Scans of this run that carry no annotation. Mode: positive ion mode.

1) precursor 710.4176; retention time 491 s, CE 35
89.0596	68
122.9249	829
125.0326	67
200.1655	54
206.8866	999
290.8483	932
457.5107	66
528.1704	72
639.8593	67
710.4255	615

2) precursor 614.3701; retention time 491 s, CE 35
101.0590	142
124.9221	148
133.0845	137
207.8500	143
392.3717	163
400.4438	140
614.3686	999

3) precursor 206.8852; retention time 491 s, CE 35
63.7727	63
75.3579	70
81.2170	64
86.8031	69
91.7178	68
92.4975	64
121.7565	69
122.9239	999
173.4565	80
173.4635	137

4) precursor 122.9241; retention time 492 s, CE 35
54.9530	999
60.0526	979
109.1411	941
111.8635	825

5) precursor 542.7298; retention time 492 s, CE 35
71.8943	27
89.9631	30
122.9239	999
183.8984	26
183.9949	28
206.8850	743
224.7463	37
290.8463	423
409.3423	31
426.6620	33
522.3832	31

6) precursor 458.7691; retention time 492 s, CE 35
108.9072	44
122.9239	999
129.9689	47
206.8850	485
249.8172	45
290.8455	80
367.6756	49

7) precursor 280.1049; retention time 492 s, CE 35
74.9723	346
77.0300	342
77.1022	372
82.9645	350
112.8952	470
117.8647	324
120.1515	358
183.0915	431
189.1295	387
219.0567	524
220.0594	999

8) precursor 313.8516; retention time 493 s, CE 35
73.0548	999
87.0642	827
108.0936	886
142.1406	898
209.9232	875

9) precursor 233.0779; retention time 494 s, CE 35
56.0122	186
62.5200	181
70.8206	190
72.5684	189
78.3953	194
125.7136	184
173.4617	999

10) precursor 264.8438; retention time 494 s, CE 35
60.0157	107
68.9006	109
70.9594	121
91.0170	119
91.1160	106
110.0466	109
112.8951	999
140.9230	106
152.1975	119

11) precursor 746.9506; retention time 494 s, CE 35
89.0593	77
127.8842	60
129.1731	62
133.0852	145
136.8346	73
149.8481	80
161.1255	78
274.8735	116
274.8928	81
299.9371	85
313.9011	84
357.2458	86
571.1441	103
746.9488	999

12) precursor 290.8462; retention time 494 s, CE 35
59.7337	93
69.3882	103
77.3064	111
86.5583	121
92.5957	105
122.9239	999
149.6763	95
173.4591	358
177.9834	112
186.7442	119

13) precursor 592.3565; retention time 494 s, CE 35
85.1187	800
86.8974	710
89.0593	999
99.9175	832
133.1068	696
230.0321	758
262.9854	776
273.3075	776
309.9007	778

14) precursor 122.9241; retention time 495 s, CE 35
53.2310	939
56.6829	796
74.9560	999
76.4281	804
83.8173	846
83.8215	886
83.8944	960
92.5501	896
95.1536	923

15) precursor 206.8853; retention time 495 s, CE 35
70.9186	951
87.9929	946
109.0293	788
122.9238	999

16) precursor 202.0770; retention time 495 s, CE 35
70.0647	37
86.0654	33
103.8767	25
107.0498	29
202.0768	999

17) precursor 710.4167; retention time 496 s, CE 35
89.0601	604
170.9495	241
235.9147	289
272.2503	252
305.2353	244
710.4240	999

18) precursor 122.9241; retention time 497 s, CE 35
64.9696	947
73.9915	830
81.0132	986
85.1141	999
95.0256	939
110.8589	997

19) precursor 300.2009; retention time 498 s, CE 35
66.9128	532
70.0648	999
72.0804	739
83.0725	555
90.8981	563
92.9981	575
115.0859	807
239.9677	599
259.8849	607

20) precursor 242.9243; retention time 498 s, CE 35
54.5491	289
57.0899	267
57.1368	272
60.9234	284
72.3433	318
90.9572	285
135.8208	310
137.5810	290
173.4610	999
178.2420	312
230.5006	265
234.6067	318

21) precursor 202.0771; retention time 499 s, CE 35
61.9232	32
70.0648	68
92.8678	31
102.0910	34
102.9138	29
109.0850	31
114.0976	31
120.1142	33
144.1011	65
170.0918	38
191.0710	31
202.0768	999

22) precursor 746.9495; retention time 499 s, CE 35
89.0593	460
94.8586	134
99.9651	183
110.8611	144
110.9048	153
133.0852	357
191.1283	225
298.7984	269
352.0473	234
494.0697	320
604.8723	245
725.3883	237
746.9510	999

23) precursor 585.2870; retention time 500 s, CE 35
76.0704	171
115.9491	207
136.0745	225
305.0125	176
308.9501	186
497.9041	203
509.1801	198
536.4489	180
585.2859	999

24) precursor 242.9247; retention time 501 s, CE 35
114.9954	255
125.9811	262
129.0844	288
184.1155	999

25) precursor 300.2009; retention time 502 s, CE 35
57.9965	509
65.0095	470
82.0155	550
86.0595	552
113.8614	467
146.1603	492
165.9767	477
171.0756	999
173.9532	511
211.9457	533
254.0364	561
269.9849	519
279.8146	485

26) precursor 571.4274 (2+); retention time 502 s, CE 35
133.0853	999
147.3450	628
147.3546	882
147.3640	826
173.4627	726
177.1111	525
196.0797	430
283.1388	495
325.6726	467
345.9984	446
408.2816	528
599.0144	445
629.3319	471
632.4643	424
671.2879	466
893.6011	463
950.7234	458
964.4216	433

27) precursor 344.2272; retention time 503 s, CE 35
69.9753	376
72.0805	999
86.0959	705
129.1015	938
143.1174	466
157.0968	427
173.9673	460
176.9476	393
189.1226	551
294.8752	453

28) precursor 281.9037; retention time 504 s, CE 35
90.9760	999
102.9384	783
106.0658	677
273.3402	809

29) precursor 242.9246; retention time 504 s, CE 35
54.9162	818
104.9263	745
155.1223	999
183.1092	849

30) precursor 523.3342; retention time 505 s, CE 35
89.0591	999
124.9632	250
133.0850	341
177.1110	299
472.1568	289
487.4311	315
497.7800	336

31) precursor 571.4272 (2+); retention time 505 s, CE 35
133.0853	679
145.7932	343
147.3390	325
147.3486	683
147.3582	779
147.3690	412
147.3769	408
173.4606	999
193.4569	332
201.2650	406
209.6569	409
255.1869	413
269.9471	487
345.4221	411
453.4178	411
454.0024	423
504.4877	447
1034.1340	456

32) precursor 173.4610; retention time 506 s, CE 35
54.1109	303
56.2413	396
58.6358	352
77.1690	367
78.5075	410
110.1260	330
117.3936	315
134.3454	347
140.3286	314
146.2791	359
165.3393	352
173.4615	999

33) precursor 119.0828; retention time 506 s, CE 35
58.0648	686
59.0681	999
59.0726	498
60.0759	666

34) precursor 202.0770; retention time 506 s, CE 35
116.8444	36
136.0923	42
144.1016	51
180.8298	34
202.0768	999

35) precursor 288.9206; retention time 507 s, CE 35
57.0696	671
74.0828	315
86.0959	486
90.9761	965
129.1322	316
143.1171	531
171.1371	999
178.8684	309

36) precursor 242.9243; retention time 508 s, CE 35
111.0090	187
173.4577	999
173.4662	542
209.9340	217

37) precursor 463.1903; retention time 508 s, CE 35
67.9420	79
82.0138	76
217.2417	87
322.2087	90
361.1469	111
463.1904	999

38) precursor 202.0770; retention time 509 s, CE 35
52.1167	30
62.9774	33
63.1103	27
63.7346	30
68.6776	27
82.7423	28
131.1817	28
133.1497	29
171.7330	33
173.4583	117
180.5849	30
194.5418	30
202.0768	999

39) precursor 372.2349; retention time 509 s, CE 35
70.9839	392
89.0592	522
133.0853	568
171.0751	556
200.8954	320
372.2341	999

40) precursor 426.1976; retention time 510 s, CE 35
70.0647	999
173.0918	282
183.0756	569
197.9429	293
199.7739	280
254.1116	449
323.2314	295
409.8865	291

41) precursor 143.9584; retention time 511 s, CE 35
58.0649	979
60.0803	510
60.0871	635
84.0804	643
84.9596	413
85.0280	999
85.9725	378
88.9004	436
104.0150	449
109.9983	383
130.1170	373

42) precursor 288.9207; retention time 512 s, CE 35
57.0695	795
70.9404	332
90.9761	950
112.8910	324
150.0496	332
171.1373	999
275.3456	335

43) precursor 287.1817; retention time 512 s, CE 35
70.0647	643
90.9762	546
92.0800	394
103.9125	404
112.8919	404
114.0996	397
128.0262	413
257.8125	453
287.1816	999

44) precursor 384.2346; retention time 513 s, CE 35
79.9761	187
88.9206	166
98.0594	226
117.0904	424
130.0349	176
156.8963	189
328.1587	213
367.2692	244
380.1446	187
384.2340	999

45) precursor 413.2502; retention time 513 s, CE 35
65.0675	295
70.0647	999
85.9889	315
123.0273	291
169.1326	599
226.1178	419
325.1860	425

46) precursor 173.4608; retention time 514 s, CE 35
57.4606	845
62.4963	958
62.7910	852
75.9782	820
97.5128	982
108.3900	930
110.7165	999
134.5403	879

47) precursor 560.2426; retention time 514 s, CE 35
126.1282	56
214.9101	57
270.9003	51
333.0092	57
345.1924	55
361.1471	109
362.1785	68
372.9192	55
415.8473	60
418.1701	73
436.9629	54
503.9999	62
536.8993	61
560.2419	999

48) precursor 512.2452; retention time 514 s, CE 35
70.0646	999
70.9860	336
197.9147	416
244.8663	350
296.1230	846
340.8733	363
380.8299	364

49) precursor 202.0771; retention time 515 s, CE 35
84.0802	42
102.0906	35
129.1018	52
172.2237	29
176.8275	28
202.0767	999

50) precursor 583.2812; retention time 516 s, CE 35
82.8754	110
268.0362	96
296.1227	834
324.1018	114
354.2373	106
367.1608	855
424.1823	999
435.9022	101
462.5113	115
495.2180	934
566.2544	197

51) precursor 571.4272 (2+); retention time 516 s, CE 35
141.9549	351
160.3389	337
169.0442	376
173.4627	999
195.4581	358
196.2766	359
244.4161	380
249.9461	371
257.3797	357
263.3271	399
266.9300	339
277.1970	353
321.8762	521
476.9647	400
502.2233	467
558.1779	386
838.2540	478
979.9760	395

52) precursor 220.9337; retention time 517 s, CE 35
59.9695	391
90.9762	999
100.1247	421
122.1159	419
156.0661	409

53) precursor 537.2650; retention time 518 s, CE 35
89.0592	999
192.0513	730
212.8716	710
221.1371	906
242.1489	706
282.2784	719
296.0109	799
296.1234	925
354.7674	723
356.7782	733
395.9471	691

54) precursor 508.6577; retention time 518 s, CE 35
89.0590	999
133.0850	920
171.1896	550
215.9079	552
292.7744	576
366.2428	579
450.7617	606

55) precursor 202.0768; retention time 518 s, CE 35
79.0474	29
161.1500	33
199.0178	29
202.0767	999

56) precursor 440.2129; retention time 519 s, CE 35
70.0647	999
104.0772	325
216.0990	347
224.8489	376
250.2179	355
290.2777	367
333.6521	377

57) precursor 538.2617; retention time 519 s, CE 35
89.0591	999
97.9945	518
135.0578	729
223.2446	514

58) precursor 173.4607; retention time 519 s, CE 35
59.2520	297
70.8623	278
83.2200	295
86.3925	308
87.6581	310
97.8005	288
105.2033	302
115.8523	300
132.9831	300
173.4574	999

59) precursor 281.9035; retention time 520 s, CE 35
59.5839	172
60.8682	170
62.8404	140
69.5669	170
83.6442	166
90.2733	183
90.9762	352
173.4627	999
184.5415	172

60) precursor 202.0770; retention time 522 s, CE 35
67.0527	31
120.9235	30
200.0603	34
202.0767	999

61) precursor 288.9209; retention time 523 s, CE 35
57.0695	859
67.0770	264
71.0920	267
80.0294	325
90.9761	999
171.1374	910
220.9336	338
235.2919	325
282.0143	310

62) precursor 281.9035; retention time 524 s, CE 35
56.2291	290
57.2150	336
63.8398	281
64.5134	299
78.1867	277
90.9762	612
101.8068	296
106.7629	296
156.2596	287
160.7370	297
173.4566	999
199.2867	283
226.3381	287
261.0765	322
264.6267	308

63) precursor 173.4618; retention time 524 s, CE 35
70.6556	96
83.8186	86
103.9307	80
144.2015	89
151.6588	83
162.0298	82
164.6384	95
173.4597	999

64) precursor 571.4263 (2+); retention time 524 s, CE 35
125.1848	167
135.8725	168
143.3626	166
173.4548	465
173.4641	999
177.1104	225
199.5921	178
208.2923	243
250.1665	261
252.6625	207
325.1136	212
356.8381	248
368.7077	194
375.7074	204
413.6142	248
549.2058	208
613.3725	258
1133.8778	218

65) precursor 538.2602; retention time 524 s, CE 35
89.0592	530
98.0594	840
126.0541	436
133.0855	511
169.0977	369
228.1329	999
239.1013	582
296.1224	881
329.8828	412
430.8827	410
464.2134	470
507.9832	482
509.3399	384

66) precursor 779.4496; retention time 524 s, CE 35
90.9412	27
115.8543	30
115.9866	30
138.0847	35
197.1282	69
230.0563	48
358.3951	55
420.4293	51
464.1910	50
468.9188	45
779.4491	999

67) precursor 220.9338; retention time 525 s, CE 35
53.4212	331
55.1568	347
55.5821	332
64.2866	327
65.2032	344
76.4888	367
82.3310	304
90.9761	999
147.3385	321
147.3472	604
147.3562	770
147.3663	535
147.3764	395
173.4616	916
217.9601	402

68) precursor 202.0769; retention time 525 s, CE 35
75.0665	33
90.0723	29
96.8643	30
102.0910	28
130.0332	31
161.1554	30
202.0769	999

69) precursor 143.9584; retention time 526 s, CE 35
58.0648	838
74.1088	642
98.0958	999
129.1372	635
131.8228	637
138.8272	627

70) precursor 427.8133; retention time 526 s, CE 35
158.9790	838
270.2919	999
294.1847	917
356.9839	999

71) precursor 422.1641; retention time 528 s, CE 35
70.0706	65
78.8709	64
83.0667	62
97.9583	66
121.8389	61
126.8484	62
153.1670	63
233.1662	66
267.7045	57
392.1539	172
404.1531	136
422.1640	999

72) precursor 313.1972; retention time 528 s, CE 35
70.0647	584
77.9209	179
86.0596	260
100.8511	208
112.0752	413
120.8343	210
140.0699	384
142.9683	176
313.1976	999

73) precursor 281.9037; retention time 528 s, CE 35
70.9929	436
88.0126	448
90.9760	999
102.9800	387
114.9556	388
219.2243	374
239.2202	395

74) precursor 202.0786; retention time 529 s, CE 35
105.8581	38
119.9591	32
174.1108	34
202.0769	999

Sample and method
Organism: Homo sapiens
Mass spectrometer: Obitrap ID-X Tribrid
Clinical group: deceased body donor
Method: HILIC, positive ESI, metabolomics
Material: tibial bone
Time: 2-10 days (fresh, pre-placement)
Decomposition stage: Fresh
Title: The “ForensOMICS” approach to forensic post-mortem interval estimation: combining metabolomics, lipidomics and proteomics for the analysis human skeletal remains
